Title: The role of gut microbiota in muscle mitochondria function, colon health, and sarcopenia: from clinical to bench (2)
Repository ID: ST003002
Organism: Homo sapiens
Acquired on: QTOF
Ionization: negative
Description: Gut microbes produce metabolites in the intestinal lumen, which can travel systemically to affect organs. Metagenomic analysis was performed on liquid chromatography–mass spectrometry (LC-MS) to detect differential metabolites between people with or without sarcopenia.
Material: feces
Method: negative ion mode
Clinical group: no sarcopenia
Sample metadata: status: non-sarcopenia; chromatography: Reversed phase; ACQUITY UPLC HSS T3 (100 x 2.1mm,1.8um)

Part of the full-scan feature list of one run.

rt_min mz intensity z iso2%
9.26 481.351 3.3e2 - -
9.27 132.900 1.5e3 - -
9.27 478.165 8.8e2 1 -
9.27 333.219 5.4e2 - -
9.27 541.160 5.3e2 - -
9.27 770.860 4.3e2 - -
9.27 137.892 1.2e3 - -
9.27 460.267 1.1e3 1 -
9.27 560.192 9.9e2 - -
9.27 773.567 9.3e2 1 -
9.27 435.310 9.0e2 - -
9.27 103.977 7.5e2 - -
9.27 457.292 6.5e2 - -
9.27 391.244 3.6e2 - -
9.27 557.199 3.4e2 - -
9.27 477.319 3.2e2 - -
9.27 461.326 3.1e2 - -
9.27 515.207 2.7e2 - -
9.28 321.219 5.3e2 - -
9.28 160.936 3.0e2 - -
9.30 328.249 6.2e2 - -
9.30 216.880 3.0e2 - -
9.31 507.367 6.5e2 - -
9.34 612.893 2.8e2 - -
9.35 544.315 4.2e2 - -
9.35 626.274 3.6e2 - -
9.35 500.913 3.2e2 - -
9.36 568.359 6.7e2 - -
9.36 571.335 6.1e2 - -
9.37 345.264 5.6e2 - -
9.38 562.223 3.8e2 - -
9.39 391.281 3.5e2 - -
9.39 333.279 3.2e2 - -
9.40 535.308 1.2e3 1 -
9.41 373.274 8.5e2 - -
9.41 433.295 6.3e2 - -
9.41 371.278 3.7e2 - -
9.42 225.926 3.4e2 - -
9.42 500.912 3.0e2 - -
9.43 257.211 5.7e2 - -
9.43 82.954 3.1e2 - -
9.44 222.952 3.2e2 - -
9.45 213.186 1.2e3 - -
9.45 194.989 2.5e2 - -
9.46 243.195 4.4e2 - -
9.48 983.989 3.3e2 - -
9.49 201.025 5.1e2 - -
9.52 211.170 9.3e2 - -
9.52 160.936 2.8e2 - -
9.53 212.910 4.3e2 - -
9.53 101.002 4.2e2 - -
9.54 507.312 7.3e2 - -
9.54 248.903 3.0e2 - -
9.55 333.279 2.3e2 - -
9.56 391.281 4.7e2 - -
9.56 269.211 4.7e2 - -
9.58 201.906 4.6e2 - -
9.58 983.990 2.6e2 - -
9.59 205.159 1.7e3 - -
9.59 271.227 8.8e2 - -
9.59 471.346 5.1e2 - -
9.59 450.297 5.1e2 - -
9.59 194.989 3.1e2 - -
9.61 226.977 4.2e2 - -
9.61 249.963 2.7e2 - -
9.62 295.227 9.4e2 - -
9.63 249.185 1.7e3 1 -
9.64 612.893 3.0e2 - -
9.67 204.970 4.2e2 - -
9.69 321.242 1.0e3 - -
9.71 554.307 6.2e2 - -
9.72 100.926 1.5e3 - -
9.72 212.910 5.5e2 - -
9.72 581.276 2.8e2 - -
9.73 412.269 1.6e3 - -
9.73 939.667 1.1e3 1 -
9.73 961.650 1.0e3 1 -
9.73 463.180 7.9e2 - -
9.73 414.267 7.7e2 - -
9.73 567.261 5.6e2 - -
9.73 216.879 4.2e2 - -
9.74 537.323 1.5e3 1 -
9.74 442.188 8.8e2 1 -
9.74 97.931 6.3e2 - -
9.74 555.303 4.8e2 - -
9.74 557.272 3.8e2 - -
9.74 607.292 3.6e2 - -
9.74 505.352 3.5e2 - -
9.74 82.954 3.3e2 - -
9.74 214.859 3.2e2 - -
9.75 773.567 1.6e3 1 -
9.75 867.608 9.2e2 1 -
9.75 575.139 6.7e2 1 -
9.75 342.264 5.9e2 - -
9.75 481.351 4.6e2 - -
9.75 533.382 4.1e2 - -
9.76 405.259 6.9e2 - -
9.76 199.850 6.0e2 - -
9.76 515.206 4.7e2 - -
9.76 536.310 3.7e2 - -
9.76 113.926 3.7e2 - -
9.76 162.914 3.5e2 - -
9.76 445.170 3.0e2 - -
9.76 460.266 1.3e3 1 -
9.76 579.260 4.3e2 - -
9.77 433.248 4.8e2 - -
9.77 101.925 4.2e2 - -
9.77 605.276 2.5e2 - -
9.81 505.308 3.9e2 - -
9.81 323.235 1.0e3 - -
9.81 347.279 8.6e2 - -
9.81 59.015 2.9e2 - -
9.83 769.595 6.7e2 - -
9.83 480.307 5.7e2 - -
9.84 980.011 3.7e2 - -
9.85 384.235 1.6e3 1 -
9.85 399.184 7.9e2 - -
9.85 381.260 7.0e2 - -
9.85 357.217 4.9e2 - -
9.86 621.504 5.7e2 - -
9.86 435.231 3.0e2 - -
9.86 155.865 7.7e2 - -
9.87 138.890 5.8e2 - -
9.87 342.264 5.8e2 - -
9.88 153.868 1.1e3 - -
9.88 442.188 3.9e2 - -
9.88 236.816 3.4e2 - -
9.91 433.295 5.7e2 - -
9.91 458.251 7.3e2 - -
9.92 473.198 1.7e3 1 -
9.92 323.235 6.0e2 - -
9.92 347.279 5.3e2 - -
9.93 535.397 2.6e2 - -
9.94 455.277 4.5e2 - -
9.94 431.233 3.1e2 - -
9.96 197.962 5.8e2 - -
9.97 612.893 3.2e2 - -
9.98 253.794 6.0e2 - -
9.98 255.790 3.6e2 - -
9.99 389.268 9.5e2 - -
9.99 114.990 3.2e2 - -
10.00 227.201 6.1e2 - -
10.00 141.017 3.0e2 - -
10.01 249.963 3.1e2 - -
10.02 59.015 4.1e2 - -
10.05 297.152 3.8e2 - -
10.05 507.367 4.7e2 - -
10.07 265.147 6.6e2 - -
10.09 382.220 8.1e2 - -
10.09 379.246 5.1e2 - -
10.09 138.890 2.4e2 - -
10.13 371.235 3.4e2 - -
10.13 174.967 2.6e2 - -
10.16 271.227 1.3e3 - -
10.17 535.307 5.5e2 - -
10.20 467.314 4.5e2 - -
10.20 351.230 1.0e3 - -
10.20 59.015 5.6e2 - -
10.21 101.925 3.1e2 - -
10.22 251.201 1.0e3 - -
10.22 983.989 2.8e2 - -
10.23 786.837 2.5e2 - -
10.24 114.989 3.5e2 - -
10.25 507.313 6.6e2 - -
10.29 399.310 1.4e3 1 -
10.29 375.267 1.2e3 - -
10.30 297.279 1.0e3 - -
10.33 495.275 3.2e2 - -
10.35 471.346 5.9e2 - -
10.36 249.963 3.5e2 - -
10.37 174.967 3.4e2 - -
10.39 403.284 8.7e2 - -
10.39 255.791 3.9e2 - -
10.40 239.201 1.6e3 - -
10.40 389.245 4.7e2 - -
10.40 59.015 4.3e2 - -
10.40 413.289 4.0e2 - -
10.40 466.280 4.0e2 - -
10.40 337.251 7.3e2 - -
10.40 361.295 5.7e2 - -
10.45 397.295 1.4e3 1 -
10.46 174.967 3.4e2 - -
10.47 248.902 3.2e2 - -
10.48 500.912 4.1e2 - -
10.51 768.861 4.4e2 - -
10.51 162.913 3.4e2 - -
10.53 983.989 3.7e2 - -
10.54 255.791 4.4e2 - -
10.54 101.925 3.5e2 - -
10.56 114.989 3.0e2 - -
10.57 307.203 6.2e2 - -
10.58 334.222 4.8e2 - -
10.60 249.963 4.0e2 - -
10.63 253.793 5.4e2 - -
10.67 199.804 3.4e2 - -
10.69 154.944 4.5e2 - -
10.69 174.967 3.9e2 - -
10.71 529.866 5.4e2 - -
10.73 599.365 4.8e2 - -
10.79 174.967 3.4e2 - -
